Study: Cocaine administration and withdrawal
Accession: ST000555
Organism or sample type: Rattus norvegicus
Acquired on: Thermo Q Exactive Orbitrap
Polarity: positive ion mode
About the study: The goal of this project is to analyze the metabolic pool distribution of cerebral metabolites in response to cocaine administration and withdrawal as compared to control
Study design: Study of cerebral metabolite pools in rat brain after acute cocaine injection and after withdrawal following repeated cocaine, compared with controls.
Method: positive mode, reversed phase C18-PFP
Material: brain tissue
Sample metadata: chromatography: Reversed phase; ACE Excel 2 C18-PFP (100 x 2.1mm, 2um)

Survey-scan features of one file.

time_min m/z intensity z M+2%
2.91 848.9 3.3e4 - -
2.91 992.2 2.8e4 - -
2.91 958.8 2.7e4 - -
2.92 513.8 8.7e4 - -
2.92 713.5 4.9e4 - -
2.92 984.4 4.6e4 1 -
2.92 920.0 4.4e4 - -
2.92 735.9 4.2e4 - -
2.92 687.8 4.1e4 - -
2.92 925.4 3.8e4 - -
2.92 738.8 3.7e4 - -
2.92 699.4 3.4e4 - -
2.92 734.3 3.2e4 - -
2.92 849.8 3.0e4 - -
2.92 853.9 2.9e4 - -
2.92 915.3 2.9e4 - -
2.92 647.6 9.8e4 - -
2.92 142.2 7.6e4 - -
2.92 750.4 7.4e4 - -
2.92 749.4 7.4e4 - -
2.92 736.8 7.1e4 - -
2.92 748.5 6.7e4 - -
2.92 993.6 4.7e4 - -
2.92 772.2 3.9e4 1 -
2.92 847.5 3.6e4 - -
2.92 928.3 3.1e4 - -
2.92 922.6 3.1e4 - -
2.92 839.3 3.1e4 - -
2.93 705.0 7.0e4 1 -
2.93 879.8 6.1e4 1 -
2.93 663.4 5.4e4 - -
2.93 930.4 5.1e4 - -
2.93 712.7 4.7e4 - -
2.93 862.8 4.7e4 - -
2.93 631.3 4.6e4 - -
2.93 82.9 3.8e4 - -
2.93 677.1 3.7e4 - -
2.93 902.0 3.4e4 - -
2.93 976.1 3.2e4 - -
2.93 697.7 3.2e4 - -
2.93 941.5 3.2e4 1 -
2.93 667.8 3.0e4 - -
2.93 669.0 2.9e4 - -
2.93 764.7 2.8e4 - -
2.93 636.6 2.7e4 - -
2.94 649.4 1.0e5 - -
2.94 715.2 8.9e4 1 -
2.94 747.7 8.6e4 - -
2.94 705.7 7.1e4 - -
2.94 883.1 7.1e4 - -
2.94 707.0 6.1e4 1 -
2.94 614.5 5.8e4 - -
2.94 437.4 5.5e4 - -
2.94 902.7 5.1e4 - -
2.94 415.3 4.8e4 - -
2.94 95.0 4.7e4 - -
2.94 891.2 4.6e4 - -
2.94 933.6 4.5e4 1 -
2.94 791.9 4.4e4 - -
2.94 776.3 4.4e4 - -
2.94 721.4 4.3e4 - -
2.94 783.1 3.8e4 - -
2.94 955.7 3.8e4 - -
2.94 249.9 3.8e4 - -
2.94 775.2 3.4e4 - -
2.94 711.9 3.3e4 - -
2.94 687.5 3.3e4 - -
2.94 856.5 3.0e4 - -
2.94 470.8 2.8e4 - -
2.94 612.1 1.0e5 - -
2.94 233.2 6.2e4 - -
2.94 683.8 6.1e4 1 -
2.94 732.8 5.8e4 - -
2.94 983.7 4.6e4 - -
2.94 790.5 4.4e4 - -
2.94 806.0 4.4e4 - -
2.94 627.1 4.0e4 - -
2.94 571.3 3.4e4 - -
2.94 608.7 3.3e4 - -
2.94 760.9 3.2e4 - -
2.94 838.3 3.2e4 - -
2.94 628.0 3.1e4 - -
2.94 976.5 3.1e4 - -
2.94 996.0 2.9e4 - -
2.94 693.3 2.7e4 - -
2.95 651.6 1.2e5 1 -
2.95 601.1 9.8e4 - -
2.95 850.7 8.7e4 - -
2.95 633.3 5.3e4 - -
2.95 645.5 5.1e4 - -
2.95 664.2 4.8e4 - -
2.95 719.2 4.3e4 - -
2.95 480.6 4.2e4 - -
2.95 605.4 4.0e4 - -
2.95 105.1 4.0e4 - -
2.95 761.5 3.8e4 - -
2.95 727.8 3.8e4 - -
2.95 263.3 3.6e4 - -
2.95 630.5 3.0e4 - -
2.96 511.1 8.8e4 - -
2.96 813.9 8.6e4 1 -
2.96 651.5 7.8e4 1 -
2.96 818.6 6.7e4 - -
2.96 731.8 6.1e4 - -
2.96 696.1 5.4e4 - -
2.96 671.6 5.3e4 1 -
2.96 670.0 4.5e4 - -
2.96 637.1 4.2e4 - -
2.96 835.5 4.1e4 - -
2.96 686.8 4.0e4 - -
2.96 698.6 3.6e4 - -
2.96 885.4 3.6e4 - -
2.96 752.0 3.5e4 - -
2.96 657.7 3.4e4 - -
2.96 604.5 3.1e4 - -
2.96 873.8 2.9e4 - -
2.96 568.7 2.9e4 - -
2.96 210.0 5.9e4 - -
2.96 716.4 4.8e4 1 -
2.96 843.6 4.8e4 - -
2.96 742.1 4.6e4 - -
2.96 564.6 3.9e4 - -
2.96 927.8 3.7e4 - -
2.96 602.5 3.3e4 - -
2.96 619.7 2.8e4 - -
2.96 575.7 2.8e4 - -
2.97 632.7 8.3e4 1 -
2.97 722.7 7.6e4 - -
2.97 722.3 6.7e4 - -
2.97 688.8 5.3e4 - -
2.97 800.9 5.2e4 - -
2.97 810.3 4.8e4 - -
2.98 743.0 5.5e4 - -
2.98 757.8 5.1e4 - -
2.98 645.2 4.9e4 - -
2.98 243.1 4.9e4 - -
2.98 868.5 3.5e4 - -
2.98 262.2 2.8e4 - -
2.98 845.5 2.7e4 - -
2.98 95.4 1.1e5 - -
2.98 656.1 5.2e4 - -
2.98 654.9 4.6e4 - -
2.98 738.5 3.7e4 - -
2.98 569.2 3.5e4 - -
2.99 972.0 1.1e5 - -
2.99 216.1 9.1e4 - -
2.99 607.5 8.0e4 - -
2.99 801.6 6.7e4 - -
2.99 279.2 6.5e4 - -
2.99 813.0 6.3e4 - -
2.99 611.4 5.9e4 - -
2.99 649.2 5.1e4 1 -
2.99 816.0 5.1e4 - -
2.99 758.8 5.0e4 - -
2.99 887.1 4.3e4 - -
2.99 851.7 4.0e4 - -
2.99 280.2 4.0e4 - -
2.99 620.7 3.4e4 - -
2.99 827.4 3.1e4 - -
2.99 874.5 3.0e4 - -
2.99 627.4 3.0e4 - -
2.99 861.7 3.0e4 - -
2.99 668.3 3.0e4 - -
2.99 487.6 2.8e4 - -
3.00 765.4 1.1e5 - -
3.00 841.4 8.8e4 1 -
3.00 806.7 4.5e4 - -
3.00 805.3 4.3e4 - -
3.00 597.9 4.2e4 - -
3.00 830.6 3.7e4 - -
3.00 317.3 3.4e4 - -
3.00 831.5 3.3e4 - -
3.00 849.5 2.8e4 - -
3.00 333.2 2.7e4 - -
3.00 673.3 1.0e5 1 -
3.00 971.2 9.0e4 - -
3.00 728.5 8.8e4 - -
3.00 783.9 8.4e4 1 -
3.00 237.2 7.4e4 1 -
3.00 789.0 6.7e4 - -
3.00 781.0 4.8e4 - -
3.00 684.9 4.1e4 - -
3.00 692.6 4.0e4 - -
3.00 838.8 4.0e4 1 -
3.00 727.2 3.9e4 - -
3.00 720.3 3.9e4 - -
3.00 809.3 3.7e4 - -
3.00 837.7 3.4e4 - -
3.00 657.3 3.2e4 - -
3.00 822.0 3.1e4 1 -
3.00 615.8 3.0e4 - -
3.00 647.1 3.0e4 - -
3.00 797.3 2.7e4 - -
3.01 346.2 8.5e4 - -
3.01 629.0 5.7e4 1 -
3.01 692.1 5.4e4 - -
3.01 636.0 5.1e4 - -
3.01 608.4 5.1e4 - -
3.01 760.5 4.9e4 - -
3.01 347.3 4.8e4 - -
3.01 807.7 3.8e4 - -
3.01 782.7 3.4e4 - -
3.01 225.2 3.3e4 - -
3.01 462.3 2.9e4 - -
3.02 543.5 1.0e5 - -
3.02 785.9 7.0e4 - -
3.02 756.0 6.2e4 - -
3.02 576.7 3.9e4 - -
3.02 681.2 3.7e4 - -
3.02 908.6 3.2e4 - -
3.02 625.8 3.1e4 - -
3.02 271.0 2.8e4 - -
3.02 833.4 2.7e4 - -
3.02 980.2 2.7e4 - -
3.02 639.1 9.9e4 - -
3.02 793.0 9.2e4 - -
3.02 770.0 8.4e4 - -
3.02 614.2 6.3e4 1 -
3.02 772.1 5.9e4 - -
3.02 666.2 5.2e4 - -
3.02 764.1 4.1e4 - -
3.03 897.5 7.3e4 - -
3.03 547.5 5.9e4 - -
3.03 740.0 5.7e4 - -
3.03 778.7 5.6e4 - -
3.03 780.2 5.4e4 - -
3.03 211.2 5.2e4 - -
3.03 779.5 5.1e4 - -
3.03 648.0 4.5e4 - -
3.03 826.3 3.9e4 - -
3.03 358.3 3.8e4 - -
3.03 646.3 3.7e4 - -
3.03 994.4 3.6e4 - -
3.03 580.9 3.4e4 - -
3.03 593.0 3.3e4 - -
3.04 854.7 1.2e5 - -
3.04 958.4 8.7e4 - -
3.04 966.5 5.1e4 - -
3.04 735.6 4.8e4 - -
3.04 612.5 4.3e4 - -
3.04 837.0 3.8e4 1 -
3.04 778.0 3.7e4 - -
3.04 702.8 3.3e4 - -
3.04 965.6 3.1e4 - -
3.04 566.2 3.0e4 - -
3.04 811.5 5.5e4 - -
3.04 781.8 4.3e4 - -
3.04 332.3 4.2e4 - -
3.04 816.7 3.7e4 - -
3.04 898.9 3.5e4 - -
3.04 999.6 3.1e4 - -
3.05 719.9 1.1e5 1 -
3.05 742.6 8.6e4 - -
3.05 776.1 8.0e4 - -
3.05 931.7 5.9e4 - -
3.05 724.8 5.6e4 - -
3.05 824.2 5.4e4 1 -
3.05 708.4 4.0e4 - -
3.05 279.2 3.7e4 - -
3.05 550.4 3.6e4 1 -
3.05 792.2 3.4e4 - -
3.05 672.4 3.0e4 - -
3.05 444.8 3.0e4 - -
3.05 264.2 2.7e4 - -
3.06 578.5 1.1e5 - -
3.06 788.6 1.0e5 - -
3.06 411.4 3.6e4 - -
3.06 618.3 3.1e4 - -
3.06 588.4 2.8e4 - -
3.07 741.9 8.0e4 - -
3.07 775.1 5.6e4 - -
3.07 730.8 5.2e4 - -
3.07 459.3 4.2e4 - -
3.07 749.1 3.7e4 - -
3.07 780.9 3.3e4 - -
3.07 481.4 3.1e4 1 -
3.07 867.2 3.1e4 - -
3.07 795.5 1.2e5 - -
3.07 803.0 6.2e4 - -
3.07 622.0 5.7e4 - -
3.07 738.2 4.9e4 - -
3.07 830.6 3.9e4 - -
3.07 954.6 3.5e4 - -
3.07 675.0 2.8e4 - -
3.08 702.3 1.1e5 - -
3.08 777.1 8.4e4 - -
3.08 621.0 6.9e4 - -
3.08 619.8 5.9e4 - -
3.08 585.5 5.5e4 - -
3.08 816.0 4.7e4 - -
3.08 172.2 4.5e4 - -
3.08 775.5 4.5e4 - -
3.08 113.2 3.2e4 - -
3.08 662.2 3.1e4 - -
3.08 907.1 2.7e4 - -
3.08 843.7 2.7e4 - -
3.09 753.4 9.2e4 - -
3.09 877.5 8.8e4 1 -
3.09 749.7 6.9e4 - -
3.09 774.2 6.5e4 - -
3.09 174.2 6.3e4 - -
3.09 931.2 5.4e4 1 -
3.09 621.4 4.9e4 - -
3.09 683.1 4.6e4 - -
3.09 852.7 3.5e4 - -
3.09 838.4 3.3e4 - -
3.09 644.2 3.3e4 - -
3.09 901.1 2.7e4 - -
3.09 156.1 7.6e4 - -
3.09 378.1 7.6e4 1 -
3.09 763.1 6.1e4 - -
3.09 827.2 5.4e4 - -
3.09 790.0 4.6e4 - -
3.09 853.6 4.5e4 - -
3.09 669.1 3.5e4 - -
3.09 600.4 3.4e4 - -
3.09 692.6 3.3e4 - -
3.09 765.0 3.3e4 - -
3.09 553.8 3.0e4 - -
3.09 783.7 2.8e4 - -
3.10 652.0 1.1e5 - -
3.10 817.6 6.1e4 - -
3.10 301.4 4.8e4 - -
3.10 773.5 4.4e4 - -
3.10 711.6 4.3e4 - -
3.10 693.3 4.0e4 1 -
3.10 875.9 3.8e4 - -
3.10 695.8 3.7e4 - -
3.10 969.3 3.7e4 - -
3.10 983.4 3.1e4 1 -
3.10 277.1 3.1e4 - -
3.10 686.5 2.9e4 - -
3.10 868.1 2.7e4 - -
3.10 810.5 1.2e5 - -
3.10 609.0 1.2e5 - -
3.10 785.9 1.0e5 - -
3.10 138.2 9.0e4 - -
3.10 795.7 6.0e4 - -
3.10 785.2 5.7e4 - -
3.10 155.1 5.1e4 - -
3.10 628.5 5.1e4 - -
3.10 691.8 4.4e4 - -
3.10 968.8 4.3e4 - -
3.10 745.7 3.7e4 - -
3.10 267.1 3.6e4 - -
3.10 748.1 3.5e4 - -
3.10 891.2 3.4e4 - -
3.10 845.0 3.4e4 - -
3.10 861.2 3.1e4 - -
3.10 893.8 3.0e4 - -
3.10 655.7 2.8e4 - -
3.10 924.5 2.6e4 - -
3.11 454.9 1.1e5 1 -
3.11 759.3 7.1e4 1 -
3.11 805.2 6.4e4 - -
3.11 855.1 5.7e4 - -
3.11 836.0 5.1e4 - -
3.11 773.2 5.1e4 - -
3.11 660.0 5.0e4 - -
3.11 348.2 4.8e4 1 -
3.11 347.4 4.5e4 - -
3.11 863.1 3.9e4 1 -
3.11 798.0 3.6e4 - -
3.11 793.6 3.5e4 - -
3.11 766.3 3.3e4 - -
3.11 714.0 3.3e4 - -
3.11 880.5 3.2e4 - -
3.11 346.3 3.1e4 - -
3.11 789.6 2.9e4 - -
3.11 725.5 2.9e4 - -
3.11 642.3 2.8e4 - -
3.12 993.2 6.6e4 1 -
3.12 684.3 6.3e4 - -
3.12 900.2 4.6e4 - -
3.12 565.1 4.3e4 1 -
3.12 680.2 4.3e4 - -
3.12 781.4 3.7e4 - -
3.12 849.3 3.1e4 - -
3.12 304.1 3.0e4 - -
3.12 962.4 2.9e4 - -
3.12 818.3 2.7e4 - -
3.13 926.0 6.9e4 1 -
3.13 843.8 6.1e4 - -
3.13 188.1 4.3e4 - -
3.13 790.9 3.7e4 - -
3.13 293.2 3.4e4 - -
3.13 820.2 3.3e4 - -
3.13 715.3 3.1e4 - -
3.13 734.9 2.9e4 - -
3.13 653.9 2.8e4 - -
3.13 694.8 1.2e5 - -
3.13 209.1 4.0e4 - -
3.13 708.4 3.3e4 - -
3.13 740.7 3.2e4 - -
3.13 561.7 3.0e4 - -
3.13 919.6 2.7e4 - -
3.14 908.0 5.2e4 - -
3.14 896.8 4.4e4 - -
3.14 728.6 3.9e4 - -
3.14 841.4 3.6e4 1 -
